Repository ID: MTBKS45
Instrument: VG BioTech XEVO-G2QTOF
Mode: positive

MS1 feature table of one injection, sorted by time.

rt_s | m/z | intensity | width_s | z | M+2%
112 | 268.105 | 3.0e2 | 1 | - | -
113 | 175.117 | 4.5e2 | 2 | - | -
113 | 141.961 | 3.6e2 | 1 | - | -
114 | 160.078 | 3.3e2 | 1 | - | -
114 | 583.166 | 3.1e2 | 1 | - | -
115 | 175.121 | 4.2e2 | 1 | - | -
115 | 410.072 | 2.9e2 | 1 | - | -
115 | 186.956 | 3.9e2 | 2 | - | -
115 | 211.064 | 3.0e2 | 1 | - | -
115 | 175.118 | 2.7e2 | 1 | - | -
116 | 241.157 | 5.6e2 | 1 | 1 | -
116 | 186.959 | 3.5e2 | 1 | - | -
116 | 133.109 | 3.1e2 | 1 | - | -
116 | 583.167 | 2.7e2 | 1 | - | -
116 | 141.958 | 4.7e2 | 2 | - | -
116 | 130.968 | 3.5e2 | 1 | - | -
116 | 158.003 | 3.2e2 | 1 | - | -
116 | 212.058 | 2.8e2 | 2 | - | -
117 | 490.027 | 2.7e2 | 1 | - | -
117 | 345.132 | 2.9e2 | 2 | - | -
117 | 229.155 | 2.8e2 | 1 | - | -
117 | 241.154 | 5.0e2 | 1 | - | -
117 | 130.967 | 3.5e2 | 1 | - | -
117 | 147.049 | 3.1e2 | 1 | - | -
117 | 583.160 | 2.8e2 | 2 | - | -
117 | 299.116 | 4.0e2 | 3 | - | -
117 | 467.218 | 3.9e2 | 0 | - | -
117 | 137.063 | 3.6e2 | 3 | - | -
117 | 196.062 | 3.4e2 | 1 | - | -
119 | 374.086 | 4.0e2 | 0 | - | -
119 | 175.117 | 4.2e2 | 1 | - | -
120 | 175.120 | 3.2e2 | 1 | - | -
120 | 182.988 | 2.9e2 | 1 | - | -
120 | 180.094 | 3.6e2 | 1 | - | -
120 | 342.133 | 3.1e2 | 1 | - | -
120 | 158.005 | 3.0e2 | 1 | - | -
121 | 361.139 | 3.2e2 | 2 | - | -
121 | 175.117 | 4.0e2 | 1 | - | -
121 | 342.141 | 6.0e2 | 2 | - | -
122 | 314.181 | 6.5e2 | 3 | - | -
